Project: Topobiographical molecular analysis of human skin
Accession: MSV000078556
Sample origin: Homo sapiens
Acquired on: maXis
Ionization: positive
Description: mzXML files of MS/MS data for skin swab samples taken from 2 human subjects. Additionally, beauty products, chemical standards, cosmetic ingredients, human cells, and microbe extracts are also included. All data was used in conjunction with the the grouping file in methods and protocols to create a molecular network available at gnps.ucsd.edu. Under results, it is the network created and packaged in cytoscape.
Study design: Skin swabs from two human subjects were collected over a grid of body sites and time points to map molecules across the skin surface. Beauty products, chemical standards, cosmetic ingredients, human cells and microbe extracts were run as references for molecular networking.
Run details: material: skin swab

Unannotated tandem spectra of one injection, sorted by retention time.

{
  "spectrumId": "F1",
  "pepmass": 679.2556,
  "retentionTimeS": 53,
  "peaks": [[149.053,48],[165.085,46],[233.035,51],[257.070,53],[336.807,48],[337.104,466],[338.102,309],[339.111,92],[342.098,58],[365.134,999],[365.688,48],[366.138,338],[367.140,48],[374.192,48],[379.843,48],[381.286,75],[383.082,48],[385.147,48],[395.074,51],[412.875,51],[496.089,60],[587.592,70]]
}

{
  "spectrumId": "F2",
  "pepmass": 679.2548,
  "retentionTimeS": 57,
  "peaks": [[105.033,44],[164.087,46],[179.034,40],[273.923,48],[279.984,50],[285.131,44],[337.103,659],[338.108,57],[339.105,115],[343.147,52],[365.135,999],[366.140,214],[367.125,46],[381.127,40],[466.563,40],[484.342,36],[503.168,42],[535.404,48],[536.154,59],[568.621,44],[599.537,48]]
}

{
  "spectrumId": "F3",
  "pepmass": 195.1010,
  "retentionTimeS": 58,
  "peaks": [[100.929,54],[105.033,999],[106.034,60],[108.965,54],[123.044,168],[124.045,57],[125.097,51],[127.005,60],[134.041,62],[149.010,68],[151.082,54],[163.037,73],[175.113,54],[177.087,125],[178.101,65],[179.074,62],[182.063,84]]
}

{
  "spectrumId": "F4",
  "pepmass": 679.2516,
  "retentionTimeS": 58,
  "peaks": [[197.010,48],[236.964,53],[238.957,53],[320.968,55],[337.103,533],[338.108,108],[365.135,999],[366.138,305],[367.143,48],[401.097,48],[404.235,48],[425.247,68],[472.997,60],[475.525,70],[487.255,48],[501.177,53],[530.607,58],[585.522,55],[659.545,48],[676.187,50]]
}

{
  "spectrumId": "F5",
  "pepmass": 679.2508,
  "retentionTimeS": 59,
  "peaks": [[105.950,31],[173.048,27],[227.131,32],[242.044,27],[273.022,27],[273.075,28],[315.022,27],[317.097,28],[334.995,31],[337.104,581],[338.107,130],[344.146,32],[346.994,27],[365.134,999],[366.137,247],[367.143,43],[383.084,35],[401.095,27],[451.506,32],[606.067,30],[661.026,28],[675.778,39]]
}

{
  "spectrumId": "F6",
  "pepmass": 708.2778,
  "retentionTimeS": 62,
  "peaks": [[105.035,53],[183.100,53],[248.044,55],[314.007,58],[365.134,999],[366.137,319],[367.141,191],[379.092,55],[534.971,53],[705.041,69]]
}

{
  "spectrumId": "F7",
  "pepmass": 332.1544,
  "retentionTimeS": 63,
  "peaks": [[102.055,33],[105.033,309],[132.950,35],[149.058,999],[150.060,112],[179.071,33],[189.992,38],[217.083,60],[221.145,43],[249.113,35],[290.091,35],[290.938,36],[291.229,33],[304.095,38],[330.165,41]]
}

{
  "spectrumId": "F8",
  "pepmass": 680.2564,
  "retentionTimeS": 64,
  "peaks": [[279.107,46],[283.873,44],[291.094,48],[316.899,55],[321.121,52],[331.214,46],[337.103,525],[338.108,116],[339.105,39],[365.134,999],[366.137,162],[367.138,61],[368.285,42],[385.284,48],[399.945,55],[483.121,55],[549.005,52],[602.227,50],[666.677,48]]
}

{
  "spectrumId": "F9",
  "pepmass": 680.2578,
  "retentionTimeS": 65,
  "peaks": [[139.040,39],[188.069,74],[256.213,34],[322.951,28],[328.963,30],[336.186,34],[337.103,574],[338.105,230],[339.109,56],[340.110,30],[347.096,36],[365.134,999],[365.204,28],[365.239,28],[366.139,342],[367.148,79],[368.144,33],[456.114,30],[470.087,34],[550.226,39],[577.525,30],[661.538,40]]
}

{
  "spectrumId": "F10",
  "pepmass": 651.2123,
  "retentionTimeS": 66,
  "peaks": [[105.033,65],[114.073,54],[240.148,68],[313.167,111],[337.102,999],[338.105,227],[339.104,76],[351.230,51],[353.081,62],[414.043,51],[453.096,51],[505.092,54],[564.064,62],[630.029,51],[649.155,54],[649.381,35]]
}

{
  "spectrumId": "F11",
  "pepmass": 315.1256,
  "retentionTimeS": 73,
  "peaks": [[105.033,334],[108.056,54],[123.041,72],[123.064,63],[135.079,59],[149.059,999],[150.062,237],[157.084,76],[163.113,46],[177.090,858],[178.095,106],[183.089,48],[185.034,43],[190.167,46],[211.103,48],[221.009,43],[242.112,54],[259.172,50],[262.022,46],[280.244,63],[293.054,48],[313.156,130]]
}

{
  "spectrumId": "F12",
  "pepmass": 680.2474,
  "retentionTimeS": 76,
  "peaks": [[179.204,57],[183.100,50],[212.046,46],[295.049,44],[319.932,46],[337.102,739],[338.105,255],[339.118,59],[342.842,55],[365.136,999],[365.296,44],[366.134,231],[383.101,41],[383.129,48],[433.172,46],[444.102,41],[448.722,46],[464.136,50],[519.523,46],[567.010,52],[581.143,46],[585.556,41]]
}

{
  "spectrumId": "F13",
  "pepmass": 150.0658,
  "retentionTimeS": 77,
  "peaks": [[103.054,110],[105.033,999],[128.015,127],[130.003,138],[130.965,138],[131.045,105],[132.000,105],[135.099,182],[148.108,116]]
}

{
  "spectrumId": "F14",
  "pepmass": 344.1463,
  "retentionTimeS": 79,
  "peaks": [[105.033,537],[106.036,40],[107.039,40],[121.063,50],[142.900,40],[154.936,46],[163.074,999],[164.077,208],[165.082,52],[180.089,40],[181.086,52],[183.097,214],[184.067,46],[184.100,98],[193.048,38],[224.047,48],[238.868,48],[241.067,50],[243.050,48],[293.208,40],[329.126,44]]
}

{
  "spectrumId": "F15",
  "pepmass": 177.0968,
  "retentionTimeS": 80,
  "peaks": [[105.033,999],[106.036,322],[106.989,107],[107.086,86],[115.056,67],[116.970,67],[117.934,64],[121.067,70],[123.044,119],[123.082,64],[126.102,61],[129.980,70],[138.048,80],[141.089,159],[142.095,95],[143.103,150],[153.046,64],[158.001,64],[159.071,61],[162.074,67],[165.036,64],[171.030,64]]
}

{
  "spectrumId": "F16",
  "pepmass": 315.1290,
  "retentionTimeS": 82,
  "peaks": [[105.033,506],[123.039,50],[139.073,46],[149.027,46],[149.059,878],[150.062,253],[151.063,42],[157.084,96],[164.916,50],[171.150,44],[177.090,999],[178.092,138],[184.094,46],[197.083,44],[217.084,42],[291.070,63],[313.090,40],[313.158,77]]
}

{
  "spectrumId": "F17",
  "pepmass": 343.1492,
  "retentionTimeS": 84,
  "peaks": [[105.032,412],[106.038,50],[125.092,41],[145.064,41],[147.039,30],[148.079,36],[151.068,31],[157.990,36],[163.074,999],[164.079,208],[181.083,30],[182.995,28],[183.098,130],[184.108,48],[229.131,37],[235.064,31],[245.047,45],[292.194,30],[299.106,30]]
}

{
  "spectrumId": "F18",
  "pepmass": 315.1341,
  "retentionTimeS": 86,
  "peaks": [[101.061,63],[105.033,489],[106.035,91],[149.059,999],[150.060,129],[151.065,63],[169.034,47],[173.127,63],[177.089,798],[178.089,129],[179.094,87],[195.042,49],[229.007,49],[245.047,65],[263.090,47],[286.132,54],[296.300,49],[313.095,54],[313.156,112]]
}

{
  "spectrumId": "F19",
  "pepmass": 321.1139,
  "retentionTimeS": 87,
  "peaks": [[105.033,523],[121.100,500],[131.075,452],[137.027,642],[145.006,500],[151.095,523],[177.090,999],[178.092,856],[183.073,595],[186.071,547],[191.059,500],[211.201,547],[245.064,523],[247.149,737],[255.025,452],[263.240,523],[274.068,476],[276.086,476],[291.036,571],[297.058,428],[303.094,571]]
}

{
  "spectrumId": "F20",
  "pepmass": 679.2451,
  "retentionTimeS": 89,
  "peaks": [[105.031,41],[176.048,55],[221.089,53],[263.956,39],[284.037,41],[321.117,41],[337.102,436],[338.105,145],[339.101,41],[339.137,45],[347.889,49],[365.134,999],[366.135,269],[367.135,86],[383.117,59],[468.493,47],[483.317,51],[500.136,43],[522.123,47],[546.046,53],[549.200,41],[651.569,41]]
}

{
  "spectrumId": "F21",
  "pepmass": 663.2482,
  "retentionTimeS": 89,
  "peaks": [[100.058,75],[150.980,83],[189.036,79],[320.064,87],[332.007,102],[337.102,53],[338.106,79],[352.861,75],[365.135,999],[366.138,317],[367.136,53],[395.038,79],[407.110,72],[443.113,72],[481.972,90],[485.965,83],[508.077,72],[572.619,102],[634.173,75]]
}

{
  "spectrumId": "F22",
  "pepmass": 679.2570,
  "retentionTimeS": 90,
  "peaks": [[150.058,51],[164.082,51],[167.045,53],[196.874,67],[200.058,59],[268.172,64],[274.087,51],[337.102,576],[338.105,221],[339.103,59],[340.193,53],[363.175,53],[365.133,999],[366.138,205],[373.435,59],[385.233,59],[397.127,59],[436.866,56],[480.106,61],[501.114,56],[519.215,53],[594.499,61]]
}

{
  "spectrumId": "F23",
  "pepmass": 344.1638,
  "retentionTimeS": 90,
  "peaks": [[105.033,509],[106.034,44],[111.046,54],[120.940,40],[123.050,40],[131.975,42],[153.016,48],[153.058,46],[162.077,46],[163.074,999],[164.076,244],[165.076,29],[183.098,48],[205.058,40],[210.090,44],[212.089,52],[226.861,46],[229.022,40],[255.975,40],[291.189,40]]
}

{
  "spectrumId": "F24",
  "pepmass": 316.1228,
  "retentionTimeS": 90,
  "peaks": [[105.032,429],[106.036,36],[123.044,40],[136.070,42],[149.058,999],[150.065,153],[151.066,64],[155.104,55],[175.005,40],[177.088,919],[178.096,129],[229.088,47],[261.077,45],[267.073,45],[270.090,42],[271.064,42],[275.053,51],[299.219,42]]
}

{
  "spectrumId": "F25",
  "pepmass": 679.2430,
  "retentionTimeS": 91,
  "peaks": [[149.056,48],[163.072,43],[186.050,59],[232.941,41],[246.905,41],[247.043,43],[263.998,46],[291.104,46],[296.974,48],[330.968,43],[337.103,505],[338.105,132],[365.134,999],[366.138,202],[367.147,67],[424.100,50],[450.113,50],[497.121,46],[500.024,54],[563.073,43],[619.553,56],[644.180,46]]
}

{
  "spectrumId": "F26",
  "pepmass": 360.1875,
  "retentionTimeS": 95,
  "peaks": [[105.033,627],[106.035,104],[115.051,43],[117.002,50],[123.041,43],[140.049,75],[149.027,43],[155.070,43],[163.074,999],[164.076,274],[166.088,50],[177.088,93],[183.111,54],[199.058,113],[221.125,48],[262.061,48],[279.104,43],[317.104,45],[321.107,95],[322.112,84],[323.226,57],[326.178,52]]
}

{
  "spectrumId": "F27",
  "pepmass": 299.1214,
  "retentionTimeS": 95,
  "peaks": [[93.073,38],[105.032,172],[106.038,45],[123.044,72],[135.116,36],[173.054,50],[176.899,38],[177.089,999],[178.094,113],[179.097,65],[198.092,39],[199.092,38],[209.181,34],[215.085,41],[219.010,36],[239.235,108],[257.003,36],[257.246,166],[258.248,136],[260.031,48],[275.261,38],[279.090,43]]
}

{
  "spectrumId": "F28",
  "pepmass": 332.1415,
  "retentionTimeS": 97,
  "peaks": [[97.064,50],[102.979,55],[103.007,59],[105.033,357],[129.959,59],[149.059,999],[150.062,300],[151.060,50],[171.098,67],[200.849,55],[202.065,62],[208.977,47],[214.872,52],[239.074,62],[242.059,47],[249.050,62],[275.076,57],[295.079,52],[300.100,67]]
}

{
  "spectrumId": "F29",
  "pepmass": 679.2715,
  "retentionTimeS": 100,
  "peaks": [[215.065,19],[226.092,26],[244.105,26],[273.035,21],[333.973,24],[337.102,448],[338.107,134],[339.104,59],[365.134,999],[366.136,263],[367.143,45],[368.140,21],[384.095,21],[386.080,20],[386.131,20],[445.045,20],[520.131,25],[555.049,22],[582.505,24],[603.126,23],[620.638,23],[669.539,21]]
}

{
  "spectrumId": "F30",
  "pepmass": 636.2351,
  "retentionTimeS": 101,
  "peaks": [[105.031,81],[107.045,74],[124.049,81],[164.995,81],[178.099,64],[197.008,64],[246.047,64],[298.141,67],[313.197,64],[322.102,67],[323.162,64],[336.912,57],[337.103,999],[338.105,363],[339.107,118],[340.101,67],[342.062,64],[350.129,64],[405.035,64],[445.229,64],[467.483,84],[616.558,94]]
}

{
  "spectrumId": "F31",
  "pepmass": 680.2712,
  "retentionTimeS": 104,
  "peaks": [[306.047,55],[317.930,62],[337.103,729],[337.233,50],[338.103,151],[339.107,84],[352.256,52],[365.133,999],[366.136,300],[381.261,55],[449.085,67],[449.531,59],[476.988,62],[479.440,72],[481.017,72],[506.134,62],[526.238,52],[581.527,52],[636.117,57],[637.326,57],[646.170,59],[654.048,62]]
}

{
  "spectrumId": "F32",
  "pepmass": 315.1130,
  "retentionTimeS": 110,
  "peaks": [[105.033,394],[106.041,100],[115.037,47],[123.044,47],[149.059,999],[150.061,120],[159.111,47],[163.044,49],[177.090,343],[178.095,102],[197.078,78],[207.076,45],[209.080,100],[215.059,47],[221.089,47],[251.092,56],[259.182,53],[281.040,53],[281.103,56],[298.038,47],[313.160,180],[313.268,47]]
}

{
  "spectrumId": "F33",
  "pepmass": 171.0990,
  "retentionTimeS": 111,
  "peaks": [[88.023,64],[101.027,78],[109.026,94],[109.065,83],[109.100,64],[112.039,80],[112.081,72],[117.071,62],[120.013,75],[125.058,80],[129.014,67],[134.039,64],[141.054,246],[142.055,62],[151.038,72],[153.017,72],[154.029,64],[154.125,70],[155.108,99],[164.029,64],[169.048,241],[171.098,999]]
}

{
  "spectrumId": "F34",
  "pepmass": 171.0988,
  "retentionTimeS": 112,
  "peaks": [[92.872,32],[99.013,32],[107.084,28],[109.029,28],[109.065,32],[111.006,42],[125.060,32],[129.020,35],[130.155,29],[139.038,55],[141.054,223],[148.018,37],[150.011,28],[152.035,31],[153.087,29],[155.106,28],[157.047,29],[160.073,31],[169.049,101],[169.081,28],[169.114,31],[171.099,999]]
}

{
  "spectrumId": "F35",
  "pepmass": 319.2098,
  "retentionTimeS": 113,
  "peaks": [[105.033,54],[109.029,49],[127.090,52],[149.058,101],[150.060,63],[150.985,52],[154.911,52],[156.977,49],[156.994,52],[171.097,999],[172.099,138],[177.088,75],[178.091,70],[189.072,61],[211.092,49],[249.072,63],[250.071,56],[251.087,56],[281.103,56],[295.001,61],[297.016,49],[297.057,54]]
}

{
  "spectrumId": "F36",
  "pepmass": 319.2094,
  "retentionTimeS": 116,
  "peaks": [[97.064,63],[124.052,91],[124.997,66],[149.062,63],[162.999,63],[167.075,71],[171.098,999],[172.100,203],[177.090,66],[178.096,123],[179.074,71],[193.004,63],[221.071,63],[224.052,66],[235.098,71],[254.105,71],[265.059,97],[265.088,68],[273.068,63],[282.098,71],[301.128,66],[317.212,66]]
}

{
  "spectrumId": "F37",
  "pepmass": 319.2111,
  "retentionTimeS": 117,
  "peaks": [[103.052,49],[106.036,45],[109.100,52],[120.076,47],[127.055,43],[133.099,49],[135.049,49],[135.081,58],[146.947,43],[150.065,45],[159.076,47],[171.007,54],[171.097,999],[172.100,163],[177.088,43],[178.093,90],[197.080,47],[225.083,49],[261.025,47],[263.145,49],[265.176,54],[268.071,54]]
}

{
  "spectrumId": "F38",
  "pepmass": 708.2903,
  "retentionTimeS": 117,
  "peaks": [[111.044,55],[193.054,55],[206.078,62],[214.124,57],[243.069,60],[249.047,55],[252.937,48],[256.153,48],[269.098,62],[289.062,52],[291.006,48],[291.079,52],[298.110,48],[365.021,50],[365.134,999],[365.802,48],[366.139,169],[367.142,150],[477.127,52],[521.306,62],[559.118,57],[621.753,60]]
}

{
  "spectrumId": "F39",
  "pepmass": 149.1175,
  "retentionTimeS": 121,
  "peaks": [[98.853,116],[103.948,105],[105.032,999],[105.065,132],[106.037,309],[108.986,110],[109.067,116],[112.952,121],[113.964,138],[119.085,154],[121.067,132],[131.043,166],[131.095,132],[131.962,138],[136.026,259],[141.989,105],[147.041,105]]
}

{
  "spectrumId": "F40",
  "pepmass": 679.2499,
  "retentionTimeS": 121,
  "peaks": [[105.039,38],[140.104,40],[215.050,36],[280.967,36],[317.136,35],[337.104,608],[338.107,56],[342.106,36],[365.135,999],[366.135,245],[366.304,35],[367.138,98],[381.114,40],[383.090,38],[387.011,35],[387.112,35],[404.143,43],[496.089,38],[532.707,36],[578.032,36],[620.514,45],[644.519,36]]
}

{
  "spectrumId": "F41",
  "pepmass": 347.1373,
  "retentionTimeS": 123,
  "peaks": [[112.050,85],[125.058,252],[130.055,88],[153.050,187],[154.059,138],[165.044,82],[166.080,82],[170.051,128],[185.081,999],[186.082,187],[187.109,102],[193.050,131],[194.047,79],[204.046,88],[215.094,88],[218.069,82],[239.047,88],[249.091,82],[253.089,124],[281.107,98],[282.178,102],[331.243,82]]
}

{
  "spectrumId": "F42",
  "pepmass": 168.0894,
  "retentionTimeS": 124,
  "peaks": [[109.062,92],[110.034,92],[111.006,152],[111.044,100],[112.043,96],[117.091,108],[122.093,92],[123.042,92],[125.984,160],[126.028,140],[127.039,108],[131.106,136],[138.023,92],[139.073,128],[141.054,248],[141.083,92],[147.029,100],[148.079,112],[149.115,999],[150.122,128],[151.075,200],[168.091,364]]
}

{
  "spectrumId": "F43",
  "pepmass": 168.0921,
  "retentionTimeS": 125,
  "peaks": [[97.031,69],[111.006,84],[112.009,69],[117.092,170],[120.082,124],[123.081,167],[125.046,72],[126.030,121],[126.066,64],[131.107,173],[132.055,64],[132.071,81],[141.052,277],[141.086,84],[149.115,999],[150.119,141],[151.076,150],[152.074,113],[152.145,72],[158.055,64],[166.154,87],[168.090,508]]
}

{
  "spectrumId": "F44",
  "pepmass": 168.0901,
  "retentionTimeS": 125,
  "peaks": [[111.009,67],[112.045,99],[113.964,118],[117.090,73],[123.051,89],[123.076,77],[125.055,102],[125.988,86],[126.088,70],[131.104,354],[132.035,73],[141.053,89],[143.104,93],[146.059,83],[149.116,807],[150.118,118],[151.035,118],[162.059,77],[164.052,86],[165.045,80],[165.982,89],[168.088,999]]
}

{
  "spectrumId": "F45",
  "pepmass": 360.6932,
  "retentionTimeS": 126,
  "peaks": [[105.033,461],[106.038,100],[110.069,189],[129.100,155],[163.073,999],[164.077,232],[167.070,189],[171.095,74],[181.093,77],[187.054,77],[191.070,80],[197.082,94],[261.122,89],[280.129,74],[299.199,89],[321.105,149],[343.113,109],[343.154,140],[356.188,163],[356.658,92],[356.690,157],[358.183,126]]
}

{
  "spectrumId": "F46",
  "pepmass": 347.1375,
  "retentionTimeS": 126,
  "peaks": [[110.035,182],[121.036,75],[125.058,93],[137.097,55],[139.038,104],[144.079,60],[153.052,177],[154.064,84],[164.082,82],[165.051,89],[185.080,999],[186.079,75],[186.119,91],[187.108,60],[193.048,86],[203.033,58],[214.118,122],[217.041,60],[219.048,62],[253.093,60],[268.101,60],[293.121,73]]
}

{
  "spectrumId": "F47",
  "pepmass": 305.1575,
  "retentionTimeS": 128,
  "peaks": [[94.039,118],[110.972,72],[122.031,126],[123.037,77],[129.101,75],[136.102,89],[137.058,999],[138.062,250],[139.043,89],[181.063,77],[185.075,158],[211.074,115],[237.748,69],[238.079,69],[241.091,75],[243.103,89],[255.107,72],[275.086,106],[285.280,112],[286.176,75],[297.201,69],[305.156,568]]
}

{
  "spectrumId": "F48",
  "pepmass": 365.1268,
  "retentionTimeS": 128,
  "peaks": [[116.079,165],[133.060,158],[135.047,165],[149.056,179],[167.069,999],[171.126,214],[180.984,158],[185.079,165],[191.065,165],[209.126,186],[253.111,186],[267.263,179],[285.107,172],[285.141,221],[286.112,165],[291.107,179],[308.130,165],[309.101,186],[333.130,200],[345.128,503],[356.827,207],[358.707,172]]
}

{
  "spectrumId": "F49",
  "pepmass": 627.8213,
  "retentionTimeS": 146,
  "peaks": [[221.113,54],[253.092,70],[283.112,109],[283.150,463],[285.140,60],[313.163,67],[337.192,89],[353.156,73],[365.134,220],[366.140,79],[438.189,56],[439.288,54],[447.231,67],[447.746,54],[468.250,72],[478.713,52],[518.197,56],[551.296,64],[595.268,64],[623.837,62],[625.329,54],[627.819,999]]
}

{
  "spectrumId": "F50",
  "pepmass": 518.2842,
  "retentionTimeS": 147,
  "peaks": [[102.059,139],[110.071,209],[129.101,159],[132.101,129],[159.114,134],[193.106,124],[199.075,129],[213.117,189],[217.078,189],[223.090,283],[236.129,144],[253.090,244],[267.109,144],[279.146,164],[287.147,184],[309.126,124],[338.111,144],[353.151,134],[484.021,129],[498.495,249],[510.248,134],[518.279,999]]
}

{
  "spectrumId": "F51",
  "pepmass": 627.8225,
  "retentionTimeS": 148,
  "peaks": [[110.071,38],[129.102,57],[229.116,39],[265.143,32],[283.151,160],[284.150,57],[337.101,46],[339.136,35],[365.134,89],[366.141,53],[367.204,31],[390.223,54],[447.242,63],[475.274,29],[479.004,29],[480.214,31],[481.222,38],[518.284,48],[518.617,40],[518.949,49],[579.295,46],[627.821,999]]
}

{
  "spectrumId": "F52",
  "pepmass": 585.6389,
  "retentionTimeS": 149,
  "peaks": [[129.100,63],[141.102,36],[159.112,41],[171.076,56],[186.123,35],[199.073,32],[203.066,44],[217.077,38],[221.077,39],[228.163,39],[244.124,41],[253.092,76],[268.160,42],[325.166,32],[343.196,70],[344.189,35],[352.163,37],[354.167,41],[397.238,34],[413.250,32],[579.964,41],[585.635,999]]
}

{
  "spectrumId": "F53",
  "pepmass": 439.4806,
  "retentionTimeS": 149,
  "peaks": [[106.048,185],[129.100,195],[159.114,113],[177.090,105],[183.111,121],[186.126,98],[199.070,98],[209.109,100],[217.085,98],[252.133,126],[272.123,92],[408.961,136],[430.472,257],[430.721,324],[430.969,208],[431.227,128],[434.976,283],[435.224,688],[435.479,390],[435.731,121],[437.235,550],[439.479,999]]
}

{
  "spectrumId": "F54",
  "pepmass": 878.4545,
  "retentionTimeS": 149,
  "peaks": [[129.100,242],[229.116,273],[270.142,164],[344.213,170],[416.158,157],[472.107,151],[480.171,157],[539.187,188],[579.172,200],[596.353,151],[620.395,151],[662.335,357],[714.777,157],[750.393,151],[767.902,164],[776.411,176],[786.673,157],[802.916,157],[825.932,230],[866.420,182],[868.944,291],[878.450,999]]
}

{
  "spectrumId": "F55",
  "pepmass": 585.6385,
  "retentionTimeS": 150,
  "peaks": [[110.070,27],[129.101,33],[159.112,12],[171.074,16],[186.123,19],[189.085,12],[199.070,20],[203.067,16],[217.081,33],[253.093,25],[283.152,14],[298.138,12],[333.672,14],[334.148,18],[352.158,15],[365.135,13],[481.734,15],[540.271,13],[579.632,14],[579.975,14],[580.293,18],[585.635,999]]
}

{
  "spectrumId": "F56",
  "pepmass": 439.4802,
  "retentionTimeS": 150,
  "peaks": [[106.050,388],[110.070,341],[126.053,153],[129.101,240],[130.106,134],[169.096,116],[186.125,181],[253.092,284],[263.079,106],[263.147,161],[298.134,158],[337.196,131],[352.160,114],[413.228,111],[430.470,272],[430.723,460],[430.971,193],[434.975,455],[435.225,618],[435.473,467],[437.238,270],[439.478,999]]
}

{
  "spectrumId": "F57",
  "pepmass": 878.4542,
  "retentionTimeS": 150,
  "peaks": [[186.120,101],[298.131,136],[456.271,155],[492.959,116],[528.703,108],[539.189,182],[552.300,124],[577.267,105],[661.838,128],[663.334,105],[702.373,163],[710.380,108],[711.368,224],[712.359,147],[714.262,151],[720.877,155],[769.012,116],[775.430,116],[825.439,151],[825.938,116],[869.451,143],[878.449,999]]
}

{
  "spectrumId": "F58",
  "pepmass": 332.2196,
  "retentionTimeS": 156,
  "peaks": [[101.059,44],[105.033,264],[133.106,47],[147.043,42],[149.059,999],[150.061,142],[164.087,45],[165.065,44],[173.126,241],[174.136,98],[181.040,47],[185.129,52],[191.070,44],[201.122,152],[207.098,42],[208.078,44],[219.060,44],[230.071,47],[250.137,47],[256.169,56],[263.091,44],[280.174,47]]
}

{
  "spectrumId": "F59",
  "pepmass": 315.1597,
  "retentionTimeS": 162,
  "peaks": [[105.032,522],[106.040,78],[113.094,73],[115.053,67],[120.081,156],[121.082,102],[149.058,999],[150.063,288],[151.039,89],[155.057,67],[177.090,431],[178.091,94],[211.072,89],[213.124,70],[225.085,65],[226.101,65],[237.085,148],[273.041,105],[275.076,124],[281.140,124],[293.087,70],[313.160,67]]
}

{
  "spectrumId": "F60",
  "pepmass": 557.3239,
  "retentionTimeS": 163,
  "peaks": [[139.085,58],[179.087,65],[181.048,98],[241.102,184],[242.101,133],[255.085,61],[267.157,68],[337.103,999],[337.175,72],[338.105,226],[339.179,107],[340.149,98],[341.194,70],[343.107,61],[426.252,63],[446.144,82],[500.522,61],[509.184,63],[526.339,72],[554.290,65],[555.321,86],[557.319,289]]
}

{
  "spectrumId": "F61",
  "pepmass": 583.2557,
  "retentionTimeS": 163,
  "peaks": [[163.066,75],[167.068,110],[168.075,60],[173.059,75],[207.992,63],[216.133,60],[241.106,148],[251.092,60],[267.159,173],[337.105,299],[365.133,999],[366.137,341],[367.204,60],[368.113,63],[391.081,58],[404.175,65],[409.118,65],[493.541,80],[495.934,68],[534.309,80],[566.295,73],[567.292,85]]
}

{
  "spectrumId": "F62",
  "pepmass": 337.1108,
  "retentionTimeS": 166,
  "peaks": [[127.074,440],[149.056,491],[177.086,338],[187.090,491],[189.123,474],[207.061,372],[216.115,440],[226.089,356],[249.040,372],[249.156,356],[253.987,356],[255.047,356],[271.045,389],[276.072,406],[283.184,372],[285.053,356],[297.187,406],[306.074,356],[318.209,356],[335.143,999],[335.179,592],[335.212,372]]
}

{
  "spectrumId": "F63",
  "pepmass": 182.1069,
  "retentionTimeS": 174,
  "peaks": [[100.991,15],[101.096,23],[107.070,103],[108.073,14],[111.012,18],[113.027,29],[126.043,15],[129.020,26],[131.037,30],[145.016,17],[145.121,14],[149.047,20],[154.074,62],[157.050,18],[163.028,23],[163.132,999],[164.136,99],[165.137,20],[175.061,15],[182.105,825]]
}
